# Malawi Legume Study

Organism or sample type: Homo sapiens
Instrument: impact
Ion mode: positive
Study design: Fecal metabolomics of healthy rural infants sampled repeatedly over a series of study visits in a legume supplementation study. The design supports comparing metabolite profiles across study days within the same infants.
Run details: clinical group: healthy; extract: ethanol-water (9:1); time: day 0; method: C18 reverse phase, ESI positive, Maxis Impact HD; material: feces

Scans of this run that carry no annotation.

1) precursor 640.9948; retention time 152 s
242.144 41
285.018 41
296.079 39
307.878 39
335.746 41
341.416 59
355.964 38
371.140 39
378.826 44
387.374 41
388.960 38
395.979 39
419.922 44
430.191 44
439.249 56
458.891 38
471.529 56
472.105 38
477.989 39
506.020 52
554.985 39
586.293 46
601.975 43
602.011 100
607.093 41
623.019 44
637.969 43
638.287 51

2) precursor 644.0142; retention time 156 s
137.072 5
230.970 4
248.118 5
276.957 5
321.903 5
339.208 6
340.099 5
353.017 4
364.944 6
366.807 4
374.412 7
394.905 7
402.948 5
425.263 5
430.831 4
432.705 4
437.504 6
465.656 6
509.944 7
531.978 5
550.830 5
561.999 5
562.957 6
573.011 6
589.585 6
603.021 7
641.002 16
644.010 100

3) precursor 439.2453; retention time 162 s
106.052 15
110.072 9
119.050 21
146.163 10
147.043 75
163.038 10
172.148 9
203.123 17
204.102 74
205.048 16
213.016 9
219.018 13
221.104 14
222.993 10
240.931 9
275.165 13
284.985 13
285.167 9
292.203 100
293.205 25
321.928 10
335.008 11
355.949 13
367.189 11
378.876 15
399.081 20
420.225 12
439.241 41

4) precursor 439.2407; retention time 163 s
102.056 13
147.045 89
163.073 8
170.139 9
186.920 8
199.117 10
203.094 9
204.100 64
205.107 12
210.944 8
218.120 8
221.125 31
265.089 8
274.187 33
275.172 23
276.180 18
292.200 100
293.202 28
294.293 9
316.047 8
339.210 8
377.155 8
379.178 13
413.263 8
417.087 8
420.254 8
421.207 9
439.243 53

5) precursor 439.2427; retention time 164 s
80.948 8
112.119 9
113.118 10
119.047 14
140.067 10
147.024 15
147.045 100
148.051 8
169.798 14
196.940 8
201.055 10
204.102 41
221.026 12
221.126 16
228.113 10
236.962 12
275.175 31
292.201 60
293.205 12
296.946 9
331.226 11
337.210 8
349.026 13
353.074 8
355.115 8
414.922 8
421.210 13
439.239 63

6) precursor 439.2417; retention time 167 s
112.113 6
119.053 4
147.045 100
147.165 5
148.052 16
175.000 5
186.961 4
204.101 44
205.105 12
218.118 6
221.132 4
253.977 6
274.197 9
275.175 16
292.203 46
293.211 12
296.111 4
319.189 4
332.226 5
345.990 5
349.952 4
355.187 5
363.976 5
367.162 7
391.703 4
405.095 5
421.191 6
439.244 44

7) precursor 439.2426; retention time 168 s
119.048 6
144.979 4
147.043 64
148.049 20
204.103 90
205.103 8
221.104 8
221.132 11
223.092 4
242.007 6
274.188 16
275.175 14
287.269 4
292.202 100
293.207 12
299.082 5
318.183 6
345.200 5
358.915 5
363.660 5
365.158 5
367.173 7
379.919 4
386.885 6
396.020 4
421.208 5
421.278 5
439.241 71

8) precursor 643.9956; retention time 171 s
157.015 47
166.066 53
215.139 44
229.169 67
262.101 53
287.072 49
308.924 53
318.001 47
345.996 47
350.083 55
372.962 55
380.207 44
408.827 47
426.972 45
441.136 44
445.209 45
447.535 53
450.940 55
486.573 53
499.864 45
511.112 47
521.192 55
529.106 65
532.946 44
561.449 58
602.009 100
602.058 49
641.002 45

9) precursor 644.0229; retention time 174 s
162.066 45
164.987 42
227.124 53
286.035 43
311.056 55
314.098 49
330.984 72
347.911 47
389.240 49
406.252 72
430.828 45
434.849 49
446.283 72
464.958 45
495.199 55
501.254 45
504.916 66
512.687 83
524.612 43
544.982 45
546.095 57
585.004 49
598.104 45
602.025 100
637.973 66
638.980 45
641.011 89
642.307 64

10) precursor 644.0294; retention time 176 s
186.129 26
209.101 24
259.072 29
337.115 34
340.008 24
358.230 29
360.885 42
395.276 25
411.239 26
413.048 30
421.038 30
440.497 24
448.954 24
466.667 26
506.136 24
550.260 34
551.471 30
562.010 29
571.747 43
578.467 24
593.017 28
597.143 26
598.916 30
602.032 58
621.479 27
640.003 37
641.000 100
641.516 35

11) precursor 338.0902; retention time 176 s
85.098 79
98.985 100
138.989 74
155.065 68
157.001 79
185.035 94
187.999 53
199.150 59
229.082 50
244.930 53
247.053 65
249.069 76
272.159 47
279.121 59
279.933 74
280.165 88
292.913 59
302.096 62
313.211 59
315.112 47
316.886 97
319.074 79

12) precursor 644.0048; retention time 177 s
197.013 4
216.127 4
247.946 4
272.860 4
279.051 4
332.105 4
350.906 4
359.240 4
372.933 4
391.005 4
411.233 4
420.999 4
449.086 4
464.881 4
486.009 4
489.889 5
512.492 4
525.756 4
554.182 4
568.247 4
568.584 5
601.046 4
602.018 4
622.030 7
629.228 4
640.999 17
641.282 4
644.013 100

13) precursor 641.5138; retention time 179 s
105.030 72
184.155 50
250.908 43
251.164 63
265.940 52
324.151 46
346.995 70
357.232 70
358.868 48
400.960 46
408.083 50
424.401 61
436.044 46
459.989 46
463.840 48
480.425 63
506.719 54
507.877 65
519.099 46
522.004 46
531.410 50
534.443 50
541.989 48
548.131 57
551.884 65
562.020 76
582.021 72
602.023 100

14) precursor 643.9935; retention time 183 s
121.082 29
201.011 22
254.172 24
330.015 24
408.091 25
410.991 24
420.517 23
434.374 23
446.098 28
446.964 25
451.065 26
463.558 25
474.278 22
486.986 22
492.034 26
508.041 25
539.081 24
539.421 24
581.987 28
582.232 27
594.107 23
601.693 27
602.013 35
602.999 31
609.300 25
627.544 23
641.001 100
641.960 41

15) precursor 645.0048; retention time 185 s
83.023 29
113.077 44
195.096 24
230.133 27
274.141 32
300.189 32
302.971 26
303.914 25
323.894 32
348.165 24
375.025 32
406.920 30
421.144 42
467.693 29
472.796 34
478.940 39
483.115 30
506.048 25
536.766 33
540.223 28
549.751 39
561.118 35
562.073 26
622.024 38
625.031 35
641.525 27
643.307 33
645.007 100

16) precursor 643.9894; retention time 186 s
83.058 58
112.076 74
162.061 66
192.070 82
194.044 84
214.953 61
220.128 76
235.085 58
274.931 68
276.926 82
429.097 61
429.211 87
456.275 82
467.407 66
478.026 95
484.966 63
486.976 100
491.067 68
511.364 74
517.986 66
543.533 74
595.938 71
601.995 100
602.033 63
609.319 63
641.343 84
641.452 66
642.432 76

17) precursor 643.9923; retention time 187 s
177.052 22
182.077 21
265.943 20
298.221 22
321.047 22
324.223 21
328.923 20
337.061 21
349.974 22
369.030 20
393.062 26
428.184 31
456.438 23
474.127 31
479.244 21
483.940 26
500.333 30
516.886 20
542.790 24
578.511 29
589.893 20
599.913 20
599.996 22
602.021 38
603.758 29
627.158 23
640.998 100
642.275 26

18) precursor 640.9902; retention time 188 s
95.049 29
149.024 27
168.970 27
175.024 40
195.004 28
262.073 34
328.040 32
342.974 27
355.177 27
361.076 30
406.758 37
416.080 35
419.080 28
422.929 28
449.671 36
453.958 27
461.202 29
490.040 35
506.506 38
551.238 29
558.844 37
559.790 31
572.037 28
580.754 46
602.028 52
622.010 49
622.946 37
640.992 100

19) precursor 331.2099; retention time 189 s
95.050 6
98.977 6
136.077 5
144.090 5
149.060 15
155.980 5
176.898 4
193.036 4
194.949 5
215.018 4
227.123 6
236.881 5
237.071 3
247.011 3
257.176 6
261.005 6
270.119 8
282.884 6
291.038 3
292.996 5
296.189 4
306.032 5
307.057 5
313.214 3
318.860 5
326.097 4
329.200 15
331.206 100

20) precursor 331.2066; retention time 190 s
83.025 8
86.096 5
111.071 5
121.081 6
149.060 12
167.073 7
196.900 6
198.931 7
199.034 6
199.078 6
203.045 4
207.066 6
231.207 5
245.088 6
250.946 9
251.109 5
278.009 6
281.968 7
284.934 5
293.963 8
297.893 8
301.117 4
302.952 7
308.910 4
315.001 6
325.020 4
329.197 14
331.208 100

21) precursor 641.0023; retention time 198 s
120.086 100
143.823 66
237.953 66
246.914 63
293.180 79
299.134 66
320.928 74
326.084 66
340.196 79
341.838 68
376.315 76
377.355 63
404.326 89
405.822 66
433.462 79
446.517 82
467.750 74
480.235 66
485.271 74
496.170 82
526.012 87
555.482 82
561.004 74
575.878 76
602.001 84
617.002 74
638.248 89
639.399 71

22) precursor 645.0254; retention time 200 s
127.076 71
136.917 60
142.119 52
206.964 88
216.973 52
280.929 55
317.080 64
326.896 62
329.187 62
336.053 55
336.870 50
340.179 64
344.187 52
366.972 76
373.985 100
377.701 74
447.841 57
466.009 57
474.347 52
545.162 64
548.956 79
556.004 71
559.854 64
573.233 55
601.335 79
616.510 69
626.334 67
633.528 69

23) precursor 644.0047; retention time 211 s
237.300 5
270.963 5
292.948 4
297.121 6
309.954 5
324.113 5
358.139 4
404.788 5
433.259 6
438.958 4
439.482 8
445.542 5
454.680 6
484.162 5
489.339 7
524.109 8
542.398 5
581.767 5
602.309 5
603.076 6
604.825 5
605.016 5
620.878 5
622.014 5
637.140 8
641.015 5
641.092 7
644.010 100

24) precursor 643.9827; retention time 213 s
120.078 37
255.082 34
257.040 36
287.954 64
292.003 30
352.988 37
367.884 34
377.466 36
393.221 37
394.007 45
407.147 32
432.897 32
433.968 46
469.457 33
485.508 38
497.992 36
500.996 45
509.005 33
536.046 39
544.515 39
546.190 30
568.871 30
584.028 39
598.011 42
601.979 32
632.347 38
640.313 38
640.993 100

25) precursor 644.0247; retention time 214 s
185.128 52
204.100 54
245.935 65
273.823 54
278.989 48
323.088 67
331.969 67
356.995 62
398.867 54
399.947 50
424.878 50
429.244 52
449.229 48
466.695 48
480.958 54
496.923 62
520.769 75
526.186 48
546.997 58
587.036 67
600.540 58
600.770 58
622.037 50
640.202 65
641.004 100
641.132 54
641.357 69
641.984 71

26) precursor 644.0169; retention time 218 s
246.907 80
267.942 65
271.044 68
333.948 62
335.185 65
373.041 65
375.049 62
383.464 68
422.072 62
422.509 75
428.237 70
444.966 60
456.018 75
473.507 70
480.471 62
492.840 68
506.877 65
515.561 75
530.522 77
545.022 90
547.544 82
563.425 100
570.098 85
574.324 62
576.757 70
592.998 62
602.037 82
615.012 68

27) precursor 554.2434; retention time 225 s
115.087 6
117.000 5
140.916 6
376.105 6
383.463 6
393.125 6
427.077 6
444.145 7
464.197 5
486.682 5
495.050 7
500.228 11
501.221 6
508.800 6
509.565 6
510.024 5
511.020 5
518.229 17
518.933 6
522.740 6
526.058 5
527.063 6
531.592 6
536.245 6
536.801 6
537.239 9
538.245 6
554.249 100

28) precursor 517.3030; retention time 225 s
126.023 28
147.115 10
159.120 7
173.128 8
182.997 6
185.133 8
199.148 13
208.064 11
209.138 8
213.164 15
215.986 6
225.160 6
227.142 15
227.181 6
228.148 10
239.185 9
253.194 7
274.114 11
319.240 19
337.243 24
338.251 8
434.507 6
462.270 100
463.267 35
464.270 8
480.280 19
481.285 11
482.284 10

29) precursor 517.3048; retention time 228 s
121.100 4
126.021 20
144.089 4
145.101 6
147.117 5
185.134 8
187.152 6
199.149 12
208.061 8
209.134 5
211.151 5
213.162 10
225.159 4
227.143 10
228.145 6
295.244 7
319.243 14
320.257 4
337.252 29
338.257 10
462.270 100
463.268 32
464.268 14
480.276 38
481.278 11
498.285 13

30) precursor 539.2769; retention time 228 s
140.057 25
148.005 74
160.918 26
166.015 30
186.024 22
241.153 39
250.065 22
277.928 25
353.802 24
382.027 25
394.118 29
395.258 100
396.419 23
413.268 36
423.517 22
446.816 33
458.906 30
471.553 25
472.958 22
484.243 78
489.746 24
500.214 23
502.236 26
502.274 67
503.267 43
507.474 25
520.269 47
530.042 29

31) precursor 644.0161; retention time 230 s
155.067 9
175.034 9
185.130 9
202.912 9
213.118 11
249.931 8
256.172 9
273.865 12
284.041 10
284.331 11
287.156 9
295.132 9
302.195 8
305.140 8
339.144 10
377.095 12
392.268 8
422.086 9
483.938 8
491.739 8
510.991 10
536.239 15
556.032 17
602.010 9
609.981 10
622.044 9
641.488 8
644.013 100

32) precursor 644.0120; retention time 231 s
102.018 4
160.992 4
206.928 4
221.126 4
300.301 4
309.115 4
317.663 4
327.228 5
337.101 4
350.219 4
367.019 5
380.228 4
389.464 5
400.781 4
433.340 4
442.708 5
473.015 5
502.819 5
540.916 4
553.066 8
563.752 4
605.027 4
612.887 5
622.058 5
624.868 9
641.004 11
641.711 5
644.009 100

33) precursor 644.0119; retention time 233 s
207.958 7
246.958 7
292.201 7
298.068 7
318.085 6
328.893 6
348.892 6
379.993 8
389.968 7
433.342 10
450.931 8
450.984 8
491.568 8
493.229 7
518.736 8
520.859 7
522.420 7
534.995 9
543.179 7
550.973 8
566.599 6
576.630 9
597.602 6
609.366 7
631.306 7
640.969 7
641.968 7
644.012 100

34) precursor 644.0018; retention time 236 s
144.086 9
186.115 9
285.124 8
288.912 7
290.003 8
295.319 7
307.044 7
311.896 9
312.911 7
360.152 7
384.043 8
404.466 10
437.124 9
442.221 7
468.126 9
470.965 7
487.519 8
547.063 7
560.921 7
565.454 9
576.894 9
579.884 8
590.120 9
599.512 7
605.021 7
640.078 12
641.012 11
644.009 100

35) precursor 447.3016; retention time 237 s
122.031 49
149.016 49
151.128 71
188.932 61
189.958 73
220.811 56
239.180 51
246.103 73
268.993 71
281.037 61
282.774 54
288.964 68
290.991 66
313.064 49
324.975 54
331.225 100
343.184 59
344.895 85
350.131 49
353.953 66
357.058 59
363.063 59
368.163 68
387.958 88
399.484 78
405.216 51
414.456 61
445.268 54

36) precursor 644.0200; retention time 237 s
115.964 9
119.047 7
177.009 7
210.089 8
217.905 7
282.010 7
287.234 7
299.144 8
300.122 6
389.081 7
390.381 7
409.206 7
416.185 8
426.904 8
474.465 9
480.162 7
485.423 9
501.279 7
529.619 7
563.730 7
567.317 7
577.284 10
581.509 9
585.656 8
602.034 10
639.275 8
641.738 9
644.016 100

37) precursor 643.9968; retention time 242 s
223.977 60
226.106 72
226.156 60
229.069 65
247.170 68
329.040 65
338.969 72
340.133 65
341.837 63
349.035 70
357.175 70
370.992 75
373.120 90
383.015 65
447.992 63
448.354 77
453.992 65
463.770 75
471.042 75
515.149 85
537.008 65
557.034 72
568.720 65
569.244 83
577.951 72
582.750 63
602.178 97
640.802 100

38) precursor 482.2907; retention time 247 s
105.034 11
121.095 8
161.124 11
183.115 8
189.139 14
201.165 12
205.094 9
208.071 9
212.125 11
213.166 8
215.185 8
234.113 8
246.937 8
267.175 8
325.195 8
337.210 8
344.089 8
356.196 8
367.098 8
370.884 12
382.199 10
426.465 8
430.098 9
435.029 10
455.905 12
464.286 100
465.288 12
479.738 10

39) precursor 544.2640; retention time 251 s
85.063 10
140.072 10
163.147 9
205.030 9
211.931 8
245.937 8
277.202 8
279.942 9
293.224 9
350.852 11
370.138 8
382.076 8
391.681 10
407.815 8
412.412 11
412.919 9
414.268 9
428.992 14
431.318 9
446.670 15
457.075 8
502.457 11
506.232 12
527.262 10
529.658 9
541.263 9
542.253 17
544.266 100

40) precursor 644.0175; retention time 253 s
97.994 37
102.003 52
157.134 48
195.120 37
204.965 40
248.032 49
278.925 40
283.200 40
295.023 45
318.832 43
327.217 37
351.097 40
352.924 43
362.895 49
404.723 64
469.137 57
489.134 39
491.334 55
504.396 48
520.707 64
521.690 49
540.920 46
544.667 39
569.096 39
580.142 43
596.004 39
602.016 100
612.081 48

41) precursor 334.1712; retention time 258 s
83.913 60
109.035 73
149.053 78
150.054 58
159.123 47
164.985 53
190.986 51
191.121 76
194.904 51
209.060 69
222.938 51
228.149 71
230.881 38
241.035 40
241.101 40
242.958 91
245.308 80
246.155 60
247.923 100
254.175 42
261.964 51
282.908 49
285.052 51
295.074 67
297.171 78
311.014 44
312.228 47
326.103 69

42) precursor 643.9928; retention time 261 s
129.019 70
177.057 52
225.091 55
266.988 52
287.709 61
338.987 61
399.863 68
401.791 57
409.055 77
429.098 55
436.835 52
463.004 52
470.234 52
494.462 52
509.122 84
530.288 59
580.737 57
591.682 55
593.969 55
594.982 57
602.024 61
604.562 52
607.935 75
617.226 64
622.031 80
623.187 100
631.019 59
641.798 64

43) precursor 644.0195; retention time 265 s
86.100 100
182.993 43
204.086 53
222.919 40
265.024 60
295.001 66
305.086 51
320.934 53
321.913 41
329.162 60
344.062 68
344.827 40
345.048 72
378.983 58
383.023 41
391.085 47
416.077 49
430.876 68
431.319 70
525.488 41
542.804 45
544.313 53
570.991 43
576.878 53
602.012 68
604.995 43
608.202 58
641.440 43

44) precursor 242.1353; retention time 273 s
81.072 10
107.089 11
119.089 7
123.122 5
145.103 7
155.089 6
156.993 5
162.058 6
163.085 7
169.073 13
170.079 13
176.077 5
178.077 6
180.080 6
182.108 6
183.087 7
185.135 9
189.079 6
197.101 7
198.085 5
204.989 7
206.111 6
211.099 8
215.119 18
217.071 7
224.124 49
233.131 100
242.134 73

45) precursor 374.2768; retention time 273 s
145.101 5
159.118 5
199.148 5
213.164 6
239.178 9
245.155 8
254.202 6
337.252 6
355.263 100
356.266 27
374.275 9

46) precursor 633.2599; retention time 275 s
185.103 10
188.071 12
190.082 14
195.202 10
255.127 10
270.101 15
271.108 13
285.119 16
299.102 10
299.142 48
300.142 24
301.141 11
315.101 10
326.130 15
327.127 16
429.157 13
457.453 10
480.501 10
527.151 10
546.004 11
555.190 15
567.139 14
567.629 11
593.536 11
625.990 13
630.429 11
631.304 15
633.259 100

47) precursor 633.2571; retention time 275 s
84.081 9
147.038 9
159.106 9
195.012 8
196.104 8
239.118 9
271.100 9
271.137 8
299.134 56
300.148 10
307.134 10
318.149 14
392.086 10
411.010 8
428.160 11
449.322 12
449.734 9
452.977 11
474.055 10
483.985 9
491.832 11
510.397 10
548.953 9
550.426 11
588.006 13
593.153 9
622.017 13
633.259 100

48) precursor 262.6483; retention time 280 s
81.072 34
119.084 55
133.102 38
135.113 100
145.993 71
155.979 55
157.105 38
168.017 86
177.159 29
183.051 45
196.025 48
213.073 36
242.097 50
242.129 64
244.808 36
252.141 36
253.117 41
254.146 53
255.216 45
261.122 41

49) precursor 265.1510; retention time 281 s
81.073 25
95.019 24
105.038 27
107.088 23
113.989 29
121.100 25
128.089 26
149.160 25
150.009 68
168.015 33
175.148 38
179.104 22
200.085 42
217.131 47
218.124 27
221.885 24
223.086 24
233.121 45
254.145 100
254.199 38
255.173 43
256.150 22
256.320 33
263.006 27
263.054 30
263.153 66
265.150 30

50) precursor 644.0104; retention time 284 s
104.943 9
137.004 7
170.990 8
332.078 8
339.231 7
341.030 10
342.892 7
345.143 9
347.944 12
351.182 7
371.376 8
373.973 9
467.102 8
479.936 10
510.454 8
517.070 8
525.228 9
529.025 7
542.014 8
547.059 8
564.179 9
577.982 7
578.145 8
607.240 7
641.001 8
641.263 7
641.561 9
644.011 100

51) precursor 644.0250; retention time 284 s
88.039 59
149.131 54
169.098 54
243.025 61
249.066 50
252.923 56
289.338 57
299.110 59
324.179 54
336.059 61
350.804 54
357.281 67
383.259 63
386.986 52
458.332 56
475.482 61
482.666 61
490.571 59
550.712 57
552.964 52
573.735 63
583.039 100
599.931 85
601.258 57
613.917 56
623.057 52
625.036 74
642.015 78
